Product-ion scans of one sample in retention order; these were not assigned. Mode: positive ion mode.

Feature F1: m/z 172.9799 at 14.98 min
84.9384 7
90.9031 12
90.9462 31
100.9410 20
109.9854 8
111.9868 32
113.9653 6
129.9888 17
130.9628 8
130.9876 8
131.9323 14
131.9939 14
132.9599 70
142.9571 28
149.9608 11
150.9715 30
154.9682 10
155.9752 100
156.9765 10
165.9741 6
167.0144 7
167.9726 9

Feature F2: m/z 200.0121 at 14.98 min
90.9482 5
98.9753 100
107.0150 4
116.9848 31
118.9438 5
134.9544 6
134.9950 6
136.0425 6
136.9497 4
141.9940 7
153.0097 12
155.9748 7
156.9775 13
157.9763 18
159.0042 9
159.9747 5
174.9938 5
175.9863 25
176.9910 6
177.0120 17
177.9795 12
192.9820 4

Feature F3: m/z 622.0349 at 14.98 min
164.9543 48
186.9685 44
246.9235 65
247.9295 46
274.9363 71
288.9930 48
309.0066 50
337.2096 67
349.9740 100
351.9708 63
362.9305 56
364.7485 46
439.8105 63
498.4129 75
516.9516 50
532.7753 54
536.8465 46
540.0027 54
540.7370 56
558.8337 52
561.4014 69
564.9394 75

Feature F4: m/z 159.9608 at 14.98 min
77.0022 5
80.9491 4
97.9692 10
98.9749 100
99.0184 5
113.9601 5
116.9845 22
118.0633 5
120.9653 6
126.9681 7
134.9542 7
134.9972 15
152.9610 4
153.0066 6
157.9764 4

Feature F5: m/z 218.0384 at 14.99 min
90.9469 7
98.9753 67
100.9417 12
111.9838 58
115.9414 8
116.9856 28
131.9736 13
132.9584 58
133.9612 15
142.9525 13
143.9572 8
150.9674 35
155.9743 100
156.9588 12
158.9967 13
173.9845 95
174.9682 47
177.0121 29
191.9991 13
192.9759 27
195.0169 13
210.9906 8

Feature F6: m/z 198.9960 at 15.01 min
90.9476 8
98.9752 54
100.9427 13
102.9681 4
111.9851 19
116.9858 29
129.9975 6
132.9590 27
134.9981 9
142.9507 10
150.9673 16
154.9440 4
155.9740 100
156.9783 12
157.9762 17
158.9992 6
173.9852 93
175.9825 10
177.0061 6
195.0190 7

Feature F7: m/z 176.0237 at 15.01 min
88.9688 8
90.9465 14
92.9007 12
98.9746 54
100.9445 17
116.9859 12
117.9300 10
129.9942 22
131.0001 13
132.9574 100
133.9588 13
134.9936 16
142.9547 71
150.9678 53
151.9677 10
153.0083 11
155.9775 43
156.9571 9
156.9752 9
159.0042 19
168.9333 11
173.9873 92

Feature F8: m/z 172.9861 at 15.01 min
90.9464 52
92.9477 11
100.9429 14
103.9597 10
111.9836 51
116.9296 8
130.0002 13
131.9657 12
132.9590 91
134.9394 11
137.0588 9
139.0207 9
142.9525 33
147.9649 11
148.9675 10
150.9692 77
151.9771 10
155.9742 100
167.9687 12
168.9821 9
171.0641 9
171.0963 9

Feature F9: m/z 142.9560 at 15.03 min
82.0204 12
84.9613 34
90.9515 30
97.9695 100
98.9768 6
99.0768 10
99.9772 9
100.9435 22
101.0059 8
108.9624 5
113.9637 47
114.9450 9
115.9782 8
117.9882 8
121.0083 10
122.0102 13
130.9603 19
132.9601 39
133.9580 9
133.9907 17
141.0688 9
142.9529 22

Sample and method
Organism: Mus musculus
Acquired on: maXis
Project: CalTech murine model autism study
Keywords: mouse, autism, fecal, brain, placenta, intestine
